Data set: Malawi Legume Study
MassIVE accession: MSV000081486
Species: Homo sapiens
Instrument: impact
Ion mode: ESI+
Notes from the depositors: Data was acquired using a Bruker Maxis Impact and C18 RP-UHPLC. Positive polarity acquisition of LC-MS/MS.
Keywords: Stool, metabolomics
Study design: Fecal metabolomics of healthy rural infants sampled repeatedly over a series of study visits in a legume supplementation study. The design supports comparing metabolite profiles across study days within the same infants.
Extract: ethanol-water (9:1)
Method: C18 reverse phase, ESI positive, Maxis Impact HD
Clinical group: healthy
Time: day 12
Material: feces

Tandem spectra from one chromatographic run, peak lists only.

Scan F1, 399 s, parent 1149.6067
111.0460:17
125.1226:16
147.0539:14
148.9178:13
151.1191:19
225.1589:17
233.1357:13
255.1620:25
256.1622:38
257.1043:16
273.1710:28
274.1761:31
296.3170:15
297.1715:25
337.2043:16
368.1118:14
369.1660:14
383.2661:27
420.2306:26
489.2883:13
510.1709:15
527.2939:29
675.4014:15
691.4288:14
790.9781:14
824.2373:15
826.5367:14
859.4177:19
1003.5490:32
1004.5396:25
1005.5359:18
1132.7747:14
1133.5881:22
1145.6475:15
1146.6566:16
1149.6066:1000

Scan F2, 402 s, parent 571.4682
89.0581:102
100.1161:64
109.0994:50
133.0855:190
146.9899:64
155.0118:104
174.0183:78
177.1095:55
221.1420:102
239.1449:78
239.7909:88
246.0596:64
273.0915:52
281.2631:67
313.2738:1000
314.2817:95
317.0353:88
319.2042:55
327.1933:71
335.0742:78
353.2243:55
371.2297:399
371.2765:67
392.2574:67
445.2783:67
469.2745:52
509.2678:74
510.9727:57
553.2836:55
553.4233:81
555.2944:204
555.4478:59
568.4396:55
569.3130:71
569.4285:62
569.5660:59

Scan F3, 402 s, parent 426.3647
85.0276:198
85.0850:71
122.1085:76
131.0341:54
136.9750:51
144.0989:129
149.0210:68
164.0554:59
165.0920:56
177.1602:63
191.1432:51
216.9296:54
233.1960:56
241.1449:105
256.1606:54
265.2503:73
271.2844:68
311.2266:68
312.2748:54
331.2608:59
338.9738:76
354.3084:41
357.2346:56
366.1580:46
367.2885:56
375.2415:51
393.0131:41
394.9839:46
407.3540:107
410.2028:44
423.3240:41
424.2407:39
424.3500:115
426.3586:1000

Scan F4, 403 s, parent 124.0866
84.0285:19
124.0874:1000

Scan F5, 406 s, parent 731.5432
184.0736:414
262.9201:22
337.2071:61
375.2686:36
377.2156:36
377.2654:1000
378.2706:426
379.1620:26
379.2739:53
511.3327:21
675.9131:23
729.4272:21
731.5323:23

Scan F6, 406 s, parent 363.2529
90.9757:77
111.0437:68
124.0353:29
163.1542:34
222.1798:36
247.0634:46
265.9114:28
271.0877:39
274.1234:41
289.1267:36
290.1403:49
300.2343:31
302.7224:67
305.2484:29
315.0939:29
317.1447:33
318.2755:26
318.7273:34
337.2057:37
339.1863:31
349.9283:41
361.1462:33
361.2222:37
361.2800:26
361.3205:34
363.2496:1000

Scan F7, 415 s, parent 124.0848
93.0695:15
124.0863:1000

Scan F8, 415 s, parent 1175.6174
85.0258:41
95.0423:36
151.0816:46
154.1341:35
168.0387:35
236.2443:53
251.0860:33
259.0976:39
260.0941:48
281.1755:62
299.1961:35
300.1909:49
301.1916:36
319.1145:36
368.8194:41
399.2929:41
416.1944:66
445.2478:43
446.2494:36
446.3361:72
488.9963:44
582.1846:46
592.2966:46
630.6247:35
713.7920:41
754.4141:38
757.5756:43
776.3422:35
873.2012:35
886.5705:38
909.4794:39
972.3890:44
1013.0438:69
1030.5841:62
1173.6805:41
1175.6188:1000

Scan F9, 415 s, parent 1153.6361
111.0459:67
129.0558:128
130.0382:107
135.1170:393
149.0745:72
151.1182:99
152.1170:67
191.1430:86
217.1100:126
237.1499:126
237.2350:96
238.2342:80
239.0936:160
259.0988:126
263.1617:72
275.1118:67
281.1765:853
282.1694:96
293.1196:72
299.1841:1000
300.1919:152
329.2203:147
365.2690:134
402.2962:86
445.2428:281
505.3138:80
511.3314:75
527.3230:80
579.2162:72
631.4078:75
663.4548:75
681.4597:75
789.8450:67
1008.6120:80
1087.6809:70
1149.6017:86

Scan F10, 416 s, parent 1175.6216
83.0485:17
138.0544:17
141.0529:16
152.1122:28
193.1521:16
222.0739:20
281.1733:68
282.1770:58
299.1874:79
300.2041:19
327.1517:17
363.2545:18
366.2697:27
390.3151:19
402.2990:19
409.2241:16
423.1676:17
445.1707:17
446.2433:18
533.9445:16
612.4091:19
613.2740:27
814.9984:17
844.0561:17
859.4276:20
956.0751:17
978.2062:20
1029.5266:22
1066.7596:25
1083.7876:20
1137.6462:17
1160.8898:25
1161.5964:19
1171.6506:41
1172.6366:20
1175.6232:1000

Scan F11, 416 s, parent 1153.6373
83.0515:41
135.1179:103
151.1107:131
153.1276:65
237.1517:48
239.0948:47
263.1725:48
281.1745:545
282.1762:93
293.1112:56
299.1850:1000
300.1880:141
300.8855:38
319.1298:42
365.2698:110
383.2844:183
384.2856:53
401.2889:120
445.2452:234
493.3215:62
511.3316:54
512.3387:35
513.3521:36
529.3230:44
545.3430:45
547.3540:42
655.3685:69
681.4608:55
827.5027:44
828.5341:48
843.5125:62
845.5172:43
989.5742:54
1134.9492:36
1135.5684:49
1137.6437:56

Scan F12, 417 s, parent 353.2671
86.0608:107
93.0342:101
145.0580:181
168.1074:74
179.0487:67
184.0676:70
195.1093:94
208.0522:91
216.1035:57
225.1179:114
251.9928:60
257.0872:77
266.8835:74
273.9898:81
308.2849:74
331.2971:208
349.3143:84
351.2401:70
353.2657:1000

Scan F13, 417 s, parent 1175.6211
111.0466:40
131.0438:50
155.1312:46
264.2621:42
276.1264:44
281.1721:48
281.1971:50
282.1784:73
283.1810:40
297.1250:40
299.1785:84
300.1900:46
320.1216:48
507.2624:38
517.9926:40
520.8484:63
527.2889:65
531.3167:46
563.8580:44
567.2906:38
569.2155:40
575.2003:40
575.2998:44
587.3485:40
631.5849:38
640.3777:42
778.9569:40
818.5375:42
846.9717:57
859.4388:65
1014.3759:42
1131.9055:53
1154.6407:40
1157.8644:40
1173.1451:52
1175.6252:1000

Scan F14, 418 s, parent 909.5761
117.0869:37
127.1494:51
145.0835:33
167.0702:56
195.9757:45
196.9904:48
265.2741:41
297.0596:40
298.8609:30
306.1778:27
308.9154:30
317.0503:54
382.3480:32
426.0172:30
437.2736:35
462.0688:32
497.8663:30
509.1667:30
513.1385:33
542.9669:56
565.2950:35
573.3445:35
640.2450:29
717.0259:33
759.2233:29
846.5571:30
863.5772:84
864.5834:67
872.7983:29
873.1614:40
879.3557:29
903.8192:29
905.5579:40
905.6286:83
906.6201:70
909.5751:1000

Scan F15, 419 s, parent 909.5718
87.0444:119
128.9529:86
173.0153:71
181.0078:53
187.1491:63
198.0878:48
198.9746:53
204.0836:68
235.9635:58
239.0984:53
281.0457:48
314.2809:61
323.0324:71
357.1687:66
372.2523:81
422.1983:68
435.2683:48
449.2698:58
475.2443:106
486.2348:61
523.3636:51
575.3445:61
628.3209:81
707.0214:61
805.5244:159
807.5397:76
817.5621:56
824.6531:53
863.4711:73
863.5842:78
864.5775:104
895.2782:68
901.2411:58
905.6307:210
907.6334:58
909.5703:1000

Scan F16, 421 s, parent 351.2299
138.9789:61
155.0677:65
184.0744:82
230.1434:71
291.1452:109
294.1353:71
309.2295:71
311.0551:54
327.1281:58
327.1653:78
328.1577:54
330.2562:71
333.2652:88
351.2271:1000

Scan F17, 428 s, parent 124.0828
83.0625:783
110.0985:1000

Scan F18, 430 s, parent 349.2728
123.0826:73
141.0542:60
160.0494:70
180.0086:81
182.1015:109
185.1124:62
245.1052:49
245.2227:42
249.1361:47
252.1685:55
286.1146:57
291.1586:42
293.2755:49
320.6630:55
347.1278:60
347.1886:65
349.2682:1000

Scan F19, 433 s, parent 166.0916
98.0642:84
102.9708:52
124.0871:1000
126.0874:84
138.0713:55
148.0879:160
149.0880:65
151.0111:71
161.0143:65

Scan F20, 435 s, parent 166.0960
81.0415:38
83.0577:47
84.0433:36
84.9577:30
85.0575:47
124.0869:587
125.0714:86
143.9814:41
147.8438:33
148.0474:31
150.0529:27
161.9778:39
162.0059:25
166.0976:1000

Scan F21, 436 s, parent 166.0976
83.0604:78
84.0423:44
107.0633:110
124.0853:523
125.0618:78
125.0884:88
166.0990:1000

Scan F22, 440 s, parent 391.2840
145.0971:81
182.0460:71
264.2701:65
301.1146:50
305.1666:56
325.1777:121
331.2627:65
338.1554:99
345.2131:112
377.3278:87
385.1187:59
387.4231:118
389.2408:78
389.3030:65
391.2832:1000

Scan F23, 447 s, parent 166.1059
84.9607:67
123.0889:42
124.0867:1000
125.0870:157
126.0767:60
148.0857:128
149.0716:87

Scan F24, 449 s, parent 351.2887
98.9865:80
101.0586:83
120.0771:74
121.0638:66
123.1168:71
151.0953:74
166.0929:48
172.0810:71
184.0704:74
199.0975:68
237.1086:48
238.1370:85
264.1734:51
292.2430:63
293.1959:111
295.2988:125
331.3024:48
333.1721:68
349.2278:46
349.2605:68
351.2861:1000

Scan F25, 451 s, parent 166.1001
83.0595:62
84.0526:35
102.0552:32
107.0603:25
120.9840:38
123.0648:41
123.0885:45
124.0875:417
125.0841:121
126.0711:39
148.0833:34
149.0662:27
150.0705:38
166.0981:1000

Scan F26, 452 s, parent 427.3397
81.0657:105
85.0276:69
88.0426:98
102.0881:52
111.0440:72
163.0358:72
184.0750:78
195.0992:65
195.1724:52
197.0817:101
209.1891:69
229.0891:85
240.9315:105
241.1444:88
251.1845:91
253.1439:59
311.3045:98
323.2244:62
336.2896:56
409.3477:59
427.3408:1000

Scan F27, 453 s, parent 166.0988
84.0426:63
108.0603:63
116.9633:52
120.0853:61
124.0873:1000
125.0644:92
125.0892:162
126.0421:117
148.0840:139
149.0804:59
166.0974:885

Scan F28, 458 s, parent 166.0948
107.0631:27
110.0623:33
120.0794:41
122.0813:23
124.0869:878
125.0632:47
125.0898:67
139.0909:40
139.1101:27
148.0851:31
166.0972:1000

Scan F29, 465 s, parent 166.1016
84.0412:39
107.0618:72
124.0529:41
124.0864:749
125.0724:47
126.0530:33
127.0101:22
127.0486:32
148.0916:43
166.0984:1000

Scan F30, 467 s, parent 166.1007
124.0613:56
124.0871:550
125.0697:119
125.0916:105
125.9658:20
137.0780:22
147.9495:23
148.0879:21
166.0984:1000

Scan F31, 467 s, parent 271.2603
85.0942:304
95.0829:272
97.1066:228
99.0425:239
147.0726:196
148.0862:381
230.1376:1000
231.1329:457
254.1046:294

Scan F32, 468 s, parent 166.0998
83.0595:41
107.0579:41
115.9654:40
124.0879:817
125.0732:109
125.0889:71
126.0672:38
126.0854:27
133.0666:54
133.9733:28
149.0690:27
150.0634:57
152.0094:28
166.0987:1000

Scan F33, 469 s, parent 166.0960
81.0420:51
82.0159:37
85.0257:33
104.9921:42
107.0607:42
124.0870:1000
125.0726:79
125.9697:30
148.0857:54
150.0614:47
151.0119:31

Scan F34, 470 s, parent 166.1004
81.0428:25
82.0267:39
83.0586:41
85.0421:42
108.0627:43
124.0859:712
125.0704:54
125.9781:26
126.0650:42
148.0842:46
151.0114:36
166.0994:1000

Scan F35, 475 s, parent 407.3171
80.9457:53
135.1142:59
153.0910:56
168.0443:86
169.0308:96
183.0382:83
184.0723:89
196.8638:76
207.8755:73
209.0797:63
211.0436:56
216.9240:56
233.0233:59
264.2834:69
265.0025:73
312.9816:69
322.1093:59
337.1000:99
337.1648:63
343.8024:69
348.1750:79
349.0470:63
360.3221:66
361.2015:53
390.2835:76
405.2536:59
405.3494:109
407.3152:1000

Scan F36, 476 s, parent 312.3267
88.0776:61
147.0429:38
149.0611:85
184.9818:43
185.8980:42
187.1390:34
189.1149:29
195.1763:42
203.1071:52
217.0437:42
233.8807:47
243.1156:29
246.0161:54
253.1349:63
255.1283:29
270.2847:163
271.0535:34
271.1638:51
271.2824:65
310.1751:80
312.3300:1000

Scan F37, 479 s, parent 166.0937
81.0443:47
102.0998:48
107.0581:33
120.0785:36
123.0762:31
124.0867:1000
125.0725:85
147.0989:37
148.0813:36
149.0841:51
150.0631:28

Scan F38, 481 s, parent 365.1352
90.9768:1000
106.9581:259
123.0417:296
160.9709:333
190.0796:333
226.9546:284
227.9537:432
244.8860:197
303.0114:370
309.1035:235
321.1108:370
337.0665:197
348.3451:272
349.1407:284
363.1738:259

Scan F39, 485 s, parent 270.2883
123.0754:966
127.1498:828
134.9948:1000
142.9485:586
184.8787:725
186.1844:621
195.9164:725
209.0609:862
211.0487:586
211.2158:690
228.1291:552
230.1386:759
231.1203:794
231.1399:621

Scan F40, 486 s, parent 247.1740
121.0649:51
124.0569:97
124.0870:1000
125.0906:107
148.0895:51
149.0710:53
150.0960:65
166.1231:56
189.1056:46
205.1105:41
206.1457:53
207.1122:44
232.1139:73
247.1702:215
